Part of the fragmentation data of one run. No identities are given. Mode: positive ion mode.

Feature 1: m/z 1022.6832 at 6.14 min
main peaks (above 20% of base peak): 227.163, 328.180, 338.223, 356.233, 441.268, 451.312, 469.324, 582.411, 685.452, 686.456, 1022.680. other peaks (below 20%): 342.196, 442.269, 554.350.

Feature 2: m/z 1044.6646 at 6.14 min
main peaks (above 20% of base peak): 1044.666. other peaks (below 20%): 299.037, 317.049, 931.563.

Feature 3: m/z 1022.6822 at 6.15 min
main peaks (above 20% of base peak): 227.160, 328.178, 338.226, 356.235, 441.266, 442.269, 451.311, 469.326, 564.400, 582.405, 681.481, 685.453, 686.453, 1022.682.

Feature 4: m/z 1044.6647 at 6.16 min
main peaks (above 20% of base peak): 1044.664. other peaks (below 20%): 317.062, 443.082, 707.437, 800.480.

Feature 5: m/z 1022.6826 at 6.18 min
main peaks (above 20% of base peak): 227.160, 328.179, 338.221, 441.267, 451.312, 469.323, 582.414, 685.449, 686.454, 1022.680. other peaks (below 20%): 199.162, 245.172, 356.238, 681.480.

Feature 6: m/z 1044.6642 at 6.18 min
main peaks (above 20% of base peak): 1044.663. other peaks (below 20%): 707.450.

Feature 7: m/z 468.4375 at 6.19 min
main peaks (above 20% of base peak): 311.284, 312.286, 368.343, 369.347, 468.438. other peaks (below 20%): 328.312, 329.314.

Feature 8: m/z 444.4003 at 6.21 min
main peaks (above 20% of base peak): 311.284, 312.287. other peaks (below 20%): 444.400.

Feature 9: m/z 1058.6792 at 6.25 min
main peaks (above 20% of base peak): 1058.680. other peaks (below 20%): 707.432, 814.506.

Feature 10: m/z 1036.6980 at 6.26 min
main peaks (above 20% of base peak): 227.160, 229.103, 328.179, 352.241, 370.251, 441.266, 465.329, 483.339, 596.428, 685.452, 686.454, 1036.697. other peaks (below 20%): 199.165, 245.173.

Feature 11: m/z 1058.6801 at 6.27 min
main peaks (above 20% of base peak): 1058.680. other peaks (below 20%): 945.593.

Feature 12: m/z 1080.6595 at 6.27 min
main peaks (above 20% of base peak): 1080.664. other peaks (below 20%): 738.476, 1062.655, 1063.652.

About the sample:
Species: Staphylococcus sp.
MS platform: impact HD
Study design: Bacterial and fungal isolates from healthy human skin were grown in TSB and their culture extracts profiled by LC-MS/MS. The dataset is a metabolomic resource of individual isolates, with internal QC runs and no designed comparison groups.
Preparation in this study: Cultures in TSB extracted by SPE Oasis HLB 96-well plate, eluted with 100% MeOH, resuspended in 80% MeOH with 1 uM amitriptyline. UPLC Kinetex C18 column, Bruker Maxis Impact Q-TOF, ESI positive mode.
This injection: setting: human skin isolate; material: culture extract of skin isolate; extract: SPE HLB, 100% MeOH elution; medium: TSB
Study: Human Skin Microbiome Isolates
